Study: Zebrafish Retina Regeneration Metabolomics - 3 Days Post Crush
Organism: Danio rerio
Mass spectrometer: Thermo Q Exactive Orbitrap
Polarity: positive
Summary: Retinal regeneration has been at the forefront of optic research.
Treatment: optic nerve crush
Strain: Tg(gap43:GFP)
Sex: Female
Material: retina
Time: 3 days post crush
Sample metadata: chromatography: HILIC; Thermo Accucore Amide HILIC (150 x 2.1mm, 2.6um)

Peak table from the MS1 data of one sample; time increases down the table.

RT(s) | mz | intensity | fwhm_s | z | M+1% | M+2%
491 | 130.050 | 5.3e5 | 5 | - | - | -
491 | 242.079 | 3.3e5 | 5 | - | - | -
492 | 156.080 | 2.3e6 | 14 | - | - | -
492 | 152.118 | 3.8e5 | 9 | - | - | -
492 | 142.939 | 2.8e5 | 5 | - | - | -
492 | 385.005 | 1.4e5 | 5 | - | - | -
493 | 83.061 | 3.0e5 | 12 | - | - | -
493 | 258.002 | 1.8e5 | 21 | - | - | -
494 | 82.053 | 8.6e5 | 12 | - | - | -
494 | 111.056 | 3.5e5 | 44 | - | - | -
495 | 340.198 | 1.3e6 | 8 | 1 | 15 | -
495 | 324.059 | 7.9e5 | 6 | - | - | -
495 | 447.067 | 5.1e5 | 6 | - | - | -
495 | 246.181 | 4.2e5 | 9 | - | - | -
495 | 111.069 | 3.3e5 | 20 | - | - | -
495 | 188.115 | 3.1e5 | 7 | - | - | -
495 | 93.045 | 3.0e5 | 15 | - | - | -
495 | 346.041 | 2.6e5 | 6 | - | - | -
495 | 112.051 | 1.7e5 | 5 | - | - | -
495 | 213.098 | 1.7e5 | 10 | - | - | -
495 | 375.223 | 1.6e5 | 8 | - | - | -
495 | 248.160 | 1.5e5 | 10 | - | - | -
496 | 276.192 | 1.3e6 | 8 | 1 | 18 | -
496 | 405.009 | 1.2e6 | 6 | 1 | 7 | -
496 | 144.957 | 7.9e5 | 25 | - | - | -
496 | 185.983 | 6.2e5 | 24 | - | - | -
496 | 386.239 | 2.9e5 | 8 | - | - | -
496 | 162.967 | 2.7e5 | 22 | - | - | -
496 | 589.044 | 1.8e5 | 5 | - | - | -
496 | 584.088 | 1.6e5 | 4 | - | - | -
497 | 82.053 | 7.9e5 | 9 | - | - | -
497 | 156.056 | 4.6e5 | 10 | - | - | -
497 | 774.412 | 3.4e5 | 5 | 2 | 57 | -
497 | 81.045 | 3.1e5 | 22 | - | - | -
497 | 112.087 | 3.0e5 | 20 | - | - | -
497 | 121.069 | 2.6e5 | 5 | - | - | -
497 | 156.099 | 2.5e5 | 9 | - | - | -
497 | 304.161 | 2.3e5 | 8 | - | - | -
497 | 212.103 | 2.1e5 | 8 | - | - | -
497 | 317.218 | 1.8e5 | 14 | - | - | -
497 | 156.059 | 1.5e5 | 20 | - | - | -
497 | 310.971 | 1.5e5 | 12 | - | - | -
498 | 157.083 | 5.6e5 | 20 | - | - | -
498 | 262.151 | 4.3e5 | 9 | - | - | -
498 | 232.140 | 2.4e5 | 7 | - | - | -
498 | 263.111 | 2.1e5 | 9 | - | - | -
498 | 156.068 | 1.9e5 | 10 | - | - | -
498 | 243.109 | 1.8e5 | 7 | - | - | -
498 | 138.066 | 1.8e5 | 23 | - | - | -
498 | 171.089 | 1.5e5 | 10 | - | - | -
499 | 161.165 | 8.4e5 | 34 | - | - | -
499 | 277.139 | 7.1e5 | 7 | 1 | 11 | -
499 | 110.074 | 2.0e5 | 9 | - | - | -
499 | 263.124 | 1.9e5 | 5 | - | - | -
499 | 259.000 | 1.7e5 | 13 | - | - | -
500 | 135.102 | 3.1e6 | 280 | - | - | -
500 | 156.074 | 2.0e6 | 16 | 1 | 7 | 12
500 | 223.075 | 1.8e6 | 9 | 1 | 9 | 4
500 | 156.081 | 9.0e5 | 16 | - | - | -
500 | 355.154 | 4.3e5 | 14 | 1 | 19 | -
500 | 95.061 | 3.4e5 | 21 | - | - | -
500 | 373.068 | 3.1e5 | 12 | - | - | -
500 | 304.151 | 1.6e5 | 6 | - | - | -
500 | 299.121 | 1.4e5 | 6 | - | - | -
501 | 200.041 | 9.9e5 | 10 | 1 | 8 | -
501 | 245.056 | 6.1e5 | 7 | - | - | -
501 | 83.061 | 3.0e5 | 13 | - | - | -
501 | 288.289 | 2.8e5 | 298 | - | - | -
501 | 142.948 | 2.5e5 | 8 | - | - | -
501 | 333.128 | 2.1e5 | 13 | - | - | -
501 | 319.999 | 1.6e5 | 7 | - | - | -
501 | 240.029 | 1.5e5 | 15 | - | - | -
501 | 206.055 | 1.4e5 | 12 | - | - | -
501 | 311.146 | 1.4e5 | 5 | - | - | -
502 | 164.008 | 2.4e5 | 7 | - | - | -
502 | 300.101 | 2.0e5 | 8 | - | - | -
502 | 368.063 | 2.0e5 | 14 | - | - | -
503 | 307.161 | 3.3e5 | 6 | - | - | -
503 | 251.160 | 2.7e5 | 7 | - | - | -
503 | 289.162 | 1.4e5 | 4 | - | - | -
504 | 128.019 | 3.2e6 | 3 | 1 | 8 | 36
505 | 225.052 | 1.9e5 | 13 | - | - | -
506 | 152.036 | 1.5e6 | 8 | 1 | 10 | 6
506 | 224.052 | 1.3e6 | 15 | 1 | 8 | 14
506 | 129.020 | 1.1e6 | 8 | 1 | 9 | -
506 | 241.999 | 1.0e6 | 7 | 1 | 22 | 26
506 | 169.046 | 7.2e5 | 9 | 1 | 5 | 14
506 | 82.014 | 4.6e5 | 8 | 1 | 13 | 13
506 | 265.015 | 4.2e5 | 7 | 1 | 23 | 34
506 | 146.030 | 4.0e5 | 9 | 1 | 14 | 15
506 | 223.989 | 3.7e5 | 7 | - | - | -
506 | 179.991 | 3.3e5 | 13 | - | - | -
506 | 268.960 | 1.6e5 | 9 | - | - | -
506 | 333.053 | 1.5e5 | 10 | - | - | -
507 | 111.010 | 1.3e6 | 8 | 1 | 6 | -
507 | 68.983 | 2.2e5 | 8 | - | - | -
507 | 170.066 | 2.0e5 | 8 | - | - | -
507 | 310.037 | 1.9e5 | 10 | 1 | 24 | 30
508 | 94.046 | 3.8e5 | 8 | - | - | -
508 | 82.538 | 3.7e5 | 9 | - | - | -
508 | 192.062 | 3.1e5 | 10 | - | - | -
508 | 203.007 | 3.0e5 | 14 | - | - | -
513 | 333.115 | 2.6e5 | 19 | - | - | -
513 | 123.079 | 1.9e5 | 5 | - | - | -
514 | 357.249 | 1.4e6 | 14 | 1 | 23 | -
515 | 276.023 | 3.8e5 | 18 | - | - | -
515 | 246.033 | 3.4e5 | 18 | 1 | 15 | 17
515 | 298.005 | 1.8e5 | 14 | - | - | -
516 | 242.642 | 1.5e6 | 10 | 2 | 24 | -
517 | 323.138 | 2.6e5 | 22 | - | - | -
519 | 324.125 | 7.1e5 | 23 | 1 | 10 | 41
519 | 123.079 | 6.2e5 | 26 | - | - | -
519 | 202.064 | 1.4e5 | 35 | - | - | -
520 | 261.037 | 9.1e5 | 26 | 1 | 7 | -
520 | 233.149 | 1.9e5 | 15 | - | - | -
520 | 333.128 | 1.6e5 | 16 | - | - | -
520 | 194.033 | 1.5e5 | 23 | - | - | -
521 | 323.120 | 2.7e5 | 23 | - | - | -
521 | 93.045 | 1.8e5 | 35 | - | - | -
522 | 185.128 | 1.0e6 | 13 | 2 | 20 | -
522 | 369.249 | 3.0e5 | 12 | 1 | 27 | -
522 | 283.019 | 2.5e5 | 27 | - | - | -
523 | 309.165 | 1.1e6 | 15 | 1 | 15 | -
525 | 156.080 | 1.1e6 | 14 | - | - | -
526 | 851.263 | 5.9e5 | 7 | 1 | 35 | 16
526 | 127.039 | 1.6e5 | 10 | - | - | -
526 | 97.029 | 1.4e5 | 8 | - | - | -
527 | 399.144 | 9.2e5 | 29 | 1 | 16 | 7
527 | 205.155 | 4.4e5 | 22 | - | - | -
527 | 325.160 | 3.2e5 | 8 | - | - | -
527 | 243.158 | 2.2e5 | 8 | - | - | -
527 | 373.068 | 2.1e5 | 20 | - | - | -
527 | 156.083 | 1.7e5 | 22 | - | - | -
530 | 200.041 | 1.1e6 | 22 | - | - | -
530 | 164.930 | 2.3e5 | 27 | - | - | -
530 | 185.990 | 1.9e5 | 23 | - | - | -
530 | 323.140 | 1.7e5 | 8 | - | - | -
530 | 319.999 | 1.6e5 | 19 | - | - | -
530 | 227.655 | 1.5e5 | 9 | - | - | -
531 | 240.029 | 2.0e5 | 28 | - | - | -
531 | 206.055 | 2.0e5 | 31 | - | - | -
532 | 164.008 | 3.4e5 | 26 | - | - | -
535 | 427.095 | 1.3e6 | 16 | 1 | 13 | 10
535 | 471.059 | 1.7e5 | 8 | - | - | -
536 | 449.077 | 6.4e5 | 15 | 1 | 15 | 11
536 | 323.138 | 1.7e5 | 13 | - | - | -
537 | 142.948 | 5.2e5 | 28 | - | - | -
537 | 292.000 | 1.4e5 | 24 | - | - | -
538 | 603.023 | 1.9e5 | 6 | - | - | -
539 | 405.009 | 5.9e5 | 6 | 1 | 10 | -
540 | 511.096 | 4.0e5 | 9 | 1 | 18 | -
540 | 245.061 | 1.4e5 | 9 | - | - | -
541 | 489.114 | 1.8e6 | 9 | 1 | 14 | -
542 | 177.123 | 1.4e6 | 35 | 1 | 8 | -
542 | 156.080 | 6.7e5 | 10 | - | - | -
542 | 246.181 | 1.4e5 | 8 | - | - | -
544 | 307.083 | 3.0e6 | 9 | 2 | 22 | -
544 | 635.141 | 1.7e6 | 6 | 1 | 22 | 8
544 | 657.123 | 3.0e5 | 7 | 1 | 20 | -
544 | 484.116 | 2.7e5 | 6 | - | - | -
544 | 308.081 | 2.4e5 | 8 | 2 | 44 | -
544 | 68.128 | 1.8e5 | 5 | - | - | -
544 | 130.050 | 1.7e5 | 18 | - | - | -
544 | 321.068 | 1.6e5 | 8 | - | - | -
544 | 506.098 | 1.5e5 | 6 | - | - | -
545 | 176.103 | 2.3e6 | 21 | 1 | 7 | -
545 | 344.058 | 4.7e5 | 31 | 1 | 16 | -
545 | 332.095 | 4.1e5 | 30 | 1 | 15 | -
545 | 168.077 | 1.5e5 | 23 | - | - | -
546 | 156.081 | 5.2e5 | 9 | - | - | -
547 | 326.056 | 3.6e5 | 20 | 2 | 21 | -
547 | 651.105 | 2.3e5 | 14 | 1 | 23 | -
547 | 487.213 | 1.4e5 | 5 | - | - | -
553 | 345.030 | 1.7e5 | 20 | - | - | -
555 | 218.984 | 1.8e5 | 55 | - | - | -
557 | 167.013 | 3.0e6 | 34 | 1 | 6 | -
557 | 282.905 | 5.8e5 | 34 | 1 | 5 | 26
557 | 255.944 | 4.6e5 | 23 | - | - | -
557 | 177.958 | 4.2e5 | 57 | - | - | -
557 | 273.954 | 2.4e5 | 24 | - | - | -
557 | 185.023 | 2.3e5 | 35 | - | - | -
557 | 99.532 | 1.4e5 | 18 | - | - | -
557 | 344.875 | 1.4e5 | 19 | - | - | -
558 | 84.960 | 2.5e6 | 30 | - | - | -
558 | 143.997 | 2.0e6 | 32 | 1 | 4 | -
558 | 214.917 | 1.0e6 | 24 | 1 | 4 | -
558 | 232.928 | 6.6e5 | 26 | - | - | -
558 | 152.947 | 5.3e5 | 119 | - | - | -
558 | 300.915 | 2.5e5 | 37 | - | - | -
558 | 129.979 | 2.1e5 | 34 | - | - | -
560 | 195.968 | 2.8e5 | 55 | - | - | -
561 | 250.939 | 1.4e5 | 21 | - | - | -
563 | 208.039 | 2.3e5 | 38 | - | - | -
563 | 350.892 | 2.0e5 | 43 | - | - | -
566 | 136.931 | 1.8e5 | 57 | - | - | -
573 | 222.929 | 1.8e5 | 83 | - | - | -
577 | 204.918 | 3.0e5 | 116 | - | - | -
579 | 220.934 | 4.0e5 | 127 | - | - | -
583 | 226.900 | 1.9e5 | 121 | - | - | -
589 | 178.059 | 7.8e5 | 49 | 1 | 6 | -
